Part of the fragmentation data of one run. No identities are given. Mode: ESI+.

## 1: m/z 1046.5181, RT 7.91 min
strong (>30%): 1046.5168
weak (<5%): 178.0913 227.1063 229.1612 245.1116 274.0882 296.1728 308.1889 314.1769 373.1687 374.1701 383.1068 392.2095 393.2240 399.1634 455.2607 512.2856 528.2676 529.2561 530.2513 539.2933 540.2901 583.3182 585.3275 653.2626 653.3833 727.3989 781.4376 802.4181 849.4005 850.4313 851.4806 917.4659 918.4703 1028.5048 1044.5074

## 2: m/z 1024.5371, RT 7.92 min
strong (>30%): 245.1113 295.1635 392.2168 539.2853 540.2900 583.3222 652.3715
medium (5-30%): 148.0590 209.0895 246.1198 296.1652 314.1815 342.1822 355.1580 356.1508 373.1725 393.2184 427.2707 455.2669 472.2878 486.2605 511.2938 512.2947 541.2918 584.3295 653.3742 654.3790 669.3914 780.4286 781.4369 827.4250
weak (<5%): 315.1872 394.2255 487.2665 624.3764 828.4235

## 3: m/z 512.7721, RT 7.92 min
strong (>30%): 245.1169 295.1659
medium (5-30%): 120.0802 148.0609 170.1151 195.1111 209.0937 217.1345 227.1024 233.1598 246.1185 266.1346 267.1399 283.1275 314.1915 342.1882 358.2054 392.2171 427.2691 455.2605 456.2643 486.2761
weak (<5%): 132.1029 167.1125 171.1460 175.1429 181.1016 211.1392 239.1376 247.1164 254.0320 261.1587 296.1635 306.1492 356.1363 393.2219

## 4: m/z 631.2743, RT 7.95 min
strong (>30%): 229.0973
medium (5-30%): 183.0927 184.0736 185.0766 188.0711 223.0721 229.1530 230.0992 231.1102 241.0813 242.0870 258.1077 276.1128
weak (<5%): 116.0755 159.0851 183.1455 211.1423 245.1099 259.1058 283.1422 356.1567 357.1582 388.1606 485.1850

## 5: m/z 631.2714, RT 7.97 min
strong (>30%): 229.0961
medium (5-30%): 147.0753 183.0885 184.0719 188.0700 229.1529 230.1001 241.0816 244.1295 258.1088 276.1196 283.1354
weak (<5%): 159.0881 223.0645 231.1170 255.1498 257.0923 259.1093 356.1546 412.1828

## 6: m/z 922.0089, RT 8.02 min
strong (>30%): 922.0101
medium (5-30%): 183.1491 217.1355 229.1541 240.9656 244.1295 245.1159 288.1168 372.1493 440.1581 512.2605 528.2716 529.2568 530.2696 789.9942 919.3287 920.3549
weak (<5%): 130.0448 161.0769 221.0388 221.1284 257.1161 268.0874 294.1660 304.1615 337.2266 338.0783 342.1741 414.0810 416.1675 420.0667 454.2334 546.1815 665.1898 669.2120 675.2451

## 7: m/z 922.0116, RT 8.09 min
strong (>30%): 528.2753 922.0160
medium (5-30%): 169.1368 170.0636 186.1292 215.1373 229.1542 230.1117 239.1376 244.0897 244.1305 264.1138 319.0956 356.1437 367.1056 373.1625 390.1192 397.1667 404.1544 436.1132 529.2744 547.2544 697.1132 739.3021 919.3767

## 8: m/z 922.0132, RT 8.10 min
strong (>30%): 922.0143
medium (5-30%): 134.0181 159.1045 166.0867 186.1256 197.0402 211.1453 217.1125 219.1250 227.0970 229.1595 230.1068 244.1357 245.1161 259.0937 309.1472 312.9803 315.1829 339.1414 339.2065 340.2009 344.1804 355.1822 357.1844 397.2117 437.1701 460.1908 528.2735 529.2634 529.2991 530.2733 789.9918 919.4307
weak (<5%): 334.1532 336.1511 532.2297

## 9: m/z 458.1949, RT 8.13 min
strong (>30%): 229.1555
medium (5-30%): 140.0659 142.0738 154.0512 183.1510 202.0536 207.1064 230.1572 291.1360
weak (<5%): 110.0759 126.1276 139.0504 158.1165 165.0410 172.0460 178.0504 179.0769 180.0342 185.0793 188.0749 195.1190 213.1433 223.1527 228.0857 232.0985 235.0441 269.1003 269.1815 282.0609 302.0860 304.1354 314.1942 320.0428 335.1613 342.0866 456.2222

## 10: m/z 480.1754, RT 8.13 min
strong (>30%): 367.0903 480.1776
medium (5-30%): 108.0128 125.0153 126.0195 130.0631 131.0799 136.0626 136.0832 138.0496 149.1239 169.0796 185.0749 196.0884 201.1210 208.0608 210.1068 227.1418 239.1451 251.1330 254.1487 270.0432 279.0885 285.2445 294.1639 312.1083 321.1402 368.0938 369.1098 419.1794 433.2011 434.1598 434.2065 435.2075 466.2981

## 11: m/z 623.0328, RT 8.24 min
strong (>30%): 477.9890 540.0059 558.0172 623.0307
medium (5-30%): 287.9425 292.9274 329.9576 331.9517 333.9469 351.9585 353.9555 393.9673 413.9741 415.9702 455.9878 457.9846 475.9922 541.0090
weak (<5%): 204.9698 269.9333 289.9404 290.9232 291.9385 349.9607 352.9436 373.9604 395.9664 476.9929 478.9847

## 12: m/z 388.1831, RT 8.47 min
strong (>30%): 184.0759 229.0980
medium (5-30%): 129.0582 130.0606 130.0808 146.0569 168.0744 169.0898 171.0193 183.0901 185.0739 188.0766 196.0775 196.2043 211.0831 230.0922 240.0640 243.1002 340.1813
weak (<5%): 109.0671 116.0695 120.0792 167.1179 182.0584 200.1125 237.0724 237.1664 245.0175 255.1141 283.1728 309.1127

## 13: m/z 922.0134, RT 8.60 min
strong (>30%): 922.0148
medium (5-30%): 107.0492 229.1574 245.0431 334.1635 404.1777 409.2626 466.1674 473.2567 509.0997 528.2660 546.2136 790.2874
weak (<5%): 139.0126 147.9565 359.0401 391.1326 443.1912 471.1253

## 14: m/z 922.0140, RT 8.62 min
strong (>30%): 922.0094
medium (5-30%): 120.0823 163.0383 212.1086 229.1543 286.1394 320.1518 344.1835 472.3061 488.2758 528.2702 677.9720 735.4088 753.7577
weak (<5%): 259.1267 260.0345 406.1986 406.2344 414.1547 473.1550 508.2415 559.1693 726.2306 739.0391 919.4234

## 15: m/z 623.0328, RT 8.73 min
strong (>30%): 477.9889 540.0070 558.0163 623.0323
medium (5-30%): 289.9405 290.9291 291.9384 329.9554 331.9527 333.9442 351.9594 353.9572 393.9697 413.9757 415.9690 455.9851 457.9808 475.9927 478.9899 541.0067
weak (<5%): 125.9913 247.9328 248.9807 269.9394 287.9466 309.9532 311.9442 352.9430 354.9395 373.9631 395.9698 416.9634 494.0079 495.9955 559.0127

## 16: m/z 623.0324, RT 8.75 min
strong (>30%): 477.9874 540.0062 558.0170 623.0324
medium (5-30%): 287.9447 289.9432 290.9270 291.9424 329.9579 331.9539 349.9634 351.9599 353.9532 373.9643 393.9715 395.9740 413.9750 415.9719 455.9889 457.9825 475.9947 541.0087
weak (<5%): 125.9902 245.9343 269.9351 274.9300 292.9244 333.9460 352.9407 371.9719 391.9720 478.9828

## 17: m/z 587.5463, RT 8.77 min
strong (>30%): 587.5507
medium (5-30%): 124.0902 144.0790 170.0577 181.0920 183.0909 195.0621 229.1126 238.1885 245.0933 247.1276 249.1601 255.0776 262.1429 285.1829 290.1324 293.1941 299.2126 301.1512 305.0182 310.1119 364.1357 415.2182 528.2815 550.2374

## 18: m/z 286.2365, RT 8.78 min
strong (>30%): 171.0136
medium (5-30%): 110.0704 121.0141 132.1014 137.0082 155.0181 157.0169 172.0143 173.0074 237.0960
weak (<5%): 95.0826 107.0617 116.0841 139.0874 152.0708 153.0077 156.0160 156.9979 171.0858 178.1301 203.0948 205.0728

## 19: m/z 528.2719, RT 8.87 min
strong (>30%): 528.2713
medium (5-30%): 121.0863 121.1055 127.0485 151.0952 172.0688 172.9698 197.1297 201.0609 223.1812 232.0845 246.1248 248.1115 257.1513 268.0876 278.1331 372.1724 383.6566

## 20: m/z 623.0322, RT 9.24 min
strong (>30%): 477.9904 540.0078 558.0183 623.0317
medium (5-30%): 204.9731 287.9487 289.9402 290.9284 329.9551 331.9535 351.9586 353.9506 393.9695 413.9755 415.9712 455.9872 457.9872 475.9923 541.0093
weak (<5%): 125.9894 168.0013 245.9349 247.9299 248.9819 274.9313 291.9391 292.9258 333.9518 373.9631 395.9695 416.9547 478.9985 559.0200

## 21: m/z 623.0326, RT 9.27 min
strong (>30%): 477.9893 540.0056 558.0167 623.0326
medium (5-30%): 269.9362 331.9557 333.9507 351.9577 353.9534 393.9694 413.9761 415.9718 455.9868 457.9851 475.9930 541.0104
weak (<5%): 204.9757 267.9439 274.9352 287.9472 289.9449 291.9384 329.9555 395.9635 411.9820 416.9531 494.0034 559.0186 602.0259

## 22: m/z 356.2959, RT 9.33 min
strong (>30%): 101.0402 119.0547 123.0437 130.0444 133.0669 137.0602 145.1030 147.0760 149.0652 228.1177 231.1007 231.1805 241.1556 262.0897 272.0141 312.2046 315.2691 354.2229
medium (5-30%): 97.0487 175.1281 184.1160

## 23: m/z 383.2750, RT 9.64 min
strong (>30%): 291.1682 336.2297 381.2860 383.2749
medium (5-30%): 107.0470 112.0742 126.0910 178.0840 192.1062 206.0792 206.1177 217.0987 224.0934 225.0943 234.1098 235.1190 236.1091 236.1316 250.1440 251.0972 263.1028 265.1119 265.1608 279.1656 292.1699 293.1855 322.2053 337.2278 381.2351
weak (<5%): 123.1146 149.0604 156.1384 203.1002 230.0926 261.1634 301.1920

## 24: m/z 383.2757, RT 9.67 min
strong (>30%): 263.1004 336.2270 381.2868 383.2743
medium (5-30%): 112.0714 126.0899 149.1311 162.0269 164.1052 178.1285 185.0639 206.1167 208.0881 211.1370 225.1621 234.1133 235.1404 236.1254 247.2453 263.1303 264.1035 279.1749 291.1638 292.1729 319.1598 322.2219 337.2398 381.1972

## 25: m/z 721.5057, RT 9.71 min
strong (>30%): 721.5065
weak (<5%): 125.0830 137.0449 142.9352 155.0701 171.0651 178.1207 184.0768 201.0216 217.1140 255.1214 269.0794 284.0845 326.2040 375.1346 399.0973 431.1797 437.1942 607.3864 610.3253 718.4385 719.4849

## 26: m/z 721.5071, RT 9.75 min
strong (>30%): 721.5067
weak (<5%): 133.0849 134.0907 140.9050 145.0874 175.1302 229.1494 230.1506 239.0002 274.0657 281.1469 298.2635 299.1339 310.3131 319.1268 348.1508 390.1327 438.1776 455.0291 463.3379 491.2584 528.2323 548.2082 718.4084

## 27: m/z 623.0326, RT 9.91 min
strong (>30%): 477.9887 540.0043 558.0134 623.0294
medium (5-30%): 125.9922 289.9457 290.9232 331.9526 351.9593 393.9696 413.9735 415.9697 455.9823 475.9927 478.9857 541.0093
weak (<5%): 204.9732 245.9346 287.9442 329.9557 353.9550 373.9631 457.9806 493.9976

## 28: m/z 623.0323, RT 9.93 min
strong (>30%): 477.9896 540.0068 623.0328
medium (5-30%): 331.9530 333.9518 351.9564 393.9699 395.9630 413.9799 415.9701 455.9872 457.9883 475.9960 541.0086 558.0176 559.0170
weak (<5%): 289.9474 290.9284 352.9470 353.9572 373.9629 391.9778

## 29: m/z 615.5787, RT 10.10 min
strong (>30%): 615.5779
medium (5-30%): 143.1186 316.1157 559.5010
weak (<5%): 120.0801 123.0431 161.0376 201.1212 241.0173 272.0946 286.0058 293.1431 300.0797 343.1653 373.0912 557.2582

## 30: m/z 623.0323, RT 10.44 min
strong (>30%): 477.9893 540.0071 558.0179 623.0313
medium (5-30%): 269.9362 289.9424 290.9267 291.9394 331.9536 333.9496 351.9642 393.9698 395.9663 413.9803 415.9730 455.9865 457.9823 475.9917 478.9839 541.0063
weak (<5%): 125.9937 204.9676 287.9424 349.9618 352.9522 354.9393 411.9838 414.9578 559.0174

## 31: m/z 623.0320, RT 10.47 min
strong (>30%): 393.9688 477.9877 540.0072 558.0184 623.0325
medium (5-30%): 168.0004 287.9456 289.9422 331.9536 333.9522 351.9608 373.9646 394.9758 395.9657 413.9785 415.9717 455.9836 457.9865 475.9933 478.9886 541.0078 559.0159
weak (<5%): 125.9929 247.9310 248.9778 274.9319 290.9255 311.9450 329.9586 352.9362 353.9579 354.9422 414.9644 456.9894 494.0019

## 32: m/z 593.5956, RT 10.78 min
strong (>30%): 310.3116
medium (5-30%): 120.0790 135.0009 226.0658 309.3176 310.2402 311.3113 312.3048 327.3346
weak (<5%): 103.0110 148.0027 191.0327 234.1736 241.0661 279.0675 280.1114 282.2636 328.3320 371.2464 591.2424

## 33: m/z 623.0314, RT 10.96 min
strong (>30%): 477.9872 540.0048 558.0151 623.0320
medium (5-30%): 125.9903 245.9342 274.9352 288.9326 289.9411 290.9270 331.9543 351.9642 371.9753 393.9718 395.9593 413.9746 414.9697 415.9720 455.9848 457.9819 475.9934 478.9875 541.0161
weak (<5%): 204.9714 222.9706 247.9975 248.9815 268.9951 287.9577 291.9393 311.2998 333.9435 373.9583 475.9359 539.9467 559.0269

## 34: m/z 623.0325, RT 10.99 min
strong (>30%): 477.9895 540.0035 623.0341
medium (5-30%): 204.9720 244.9306 248.9789 287.9482 290.0097 311.9402 329.9481 331.9563 333.9468 351.9579 352.9457 371.9722 393.9752 396.9773 411.9847 413.9718 415.9670 416.9507 433.9714 455.9841 456.9790 457.9825 475.9914 541.0092 558.0165 559.0152 579.2766
weak (<5%): 125.9954 147.9547 185.9478 291.9442 353.9514 619.4289

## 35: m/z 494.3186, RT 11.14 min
strong (>30%): 253.0430 309.1035 365.1686
medium (5-30%): 147.1143 253.0113 254.0458 271.0474 272.0545 310.1080 327.1123 346.0674 366.1748 421.2245 437.1923 437.8516
weak (<5%): 121.1002 135.0025 148.1227 150.0529 161.1286 177.0090 183.0964 293.1297 294.0756 321.1341 328.1194 367.1641 383.1857 438.1965 439.1468

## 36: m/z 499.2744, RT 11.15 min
strong (>30%): 499.2759
medium (5-30%): 184.0769
weak (<5%): 102.0779 123.0426 162.0488 162.1402 235.0525 289.1915 311.1152 317.0778 360.0298 366.1669 375.2117

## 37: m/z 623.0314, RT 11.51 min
strong (>30%): 455.9833 477.9851 540.0048 623.0352
medium (5-30%): 123.9992 146.0187 148.9715 165.0200 179.0672 227.0847 227.9879 247.9339 249.0056 251.0352 264.9253 287.9361 301.1228 308.9088 311.9473 329.9512 351.9591 377.1199 393.9599 413.9771 415.9702 456.9830 475.9937 478.9775 519.4698 540.9933 541.0268 558.0183 579.0161 619.4020 620.2275 620.2788

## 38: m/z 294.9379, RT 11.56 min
strong (>30%): 164.9948 221.1599 249.1556 250.1601
medium (5-30%): 125.0697 131.0054 143.1124 154.0869 158.9634 161.0165 178.1572 193.1185 216.0042 218.0068 222.1712 247.1379 248.1463 249.9665 254.2809 293.1721

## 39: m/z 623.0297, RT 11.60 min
strong (>30%): 393.9671 475.9980 477.9901 540.0041 558.0161 623.0364
medium (5-30%): 207.9953 210.0567 226.9475 227.9578 238.9756 248.0099 248.9829 252.9366 268.9887 288.9444 289.9386 299.1223 311.1075 311.9547 331.9552 333.9459 367.0595 395.9651 405.1171 409.2457 413.9737 415.9603 416.9554 432.9794 434.1488 455.9890 540.9984 541.0274 559.0247 620.3096

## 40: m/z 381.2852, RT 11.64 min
strong (>30%): 234.1135 291.1676 336.2237 381.2829
medium (5-30%): 112.0788 113.0840 126.0901 149.0602 154.9698 157.1310 164.9544 165.0814 175.0385 178.0809 178.1249 180.1003 201.0696 206.0828 206.1174 214.9897 222.1119 225.1568 236.1231 245.0776 250.1416 263.1462 265.1689 266.1524 279.1714 292.1734 295.1943 308.2290 310.1139 315.0167 322.2112 337.2266

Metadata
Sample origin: Staphylococcus aureus
Acquired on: maXis
This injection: material: culture supernatant XAD16 extract; method: C18 reversed phase, ESI positive, maXis Q-TOF; treatment: monoculture; strain: JE2; setting: anaerobic culture; medium: BHI liquid medium
Data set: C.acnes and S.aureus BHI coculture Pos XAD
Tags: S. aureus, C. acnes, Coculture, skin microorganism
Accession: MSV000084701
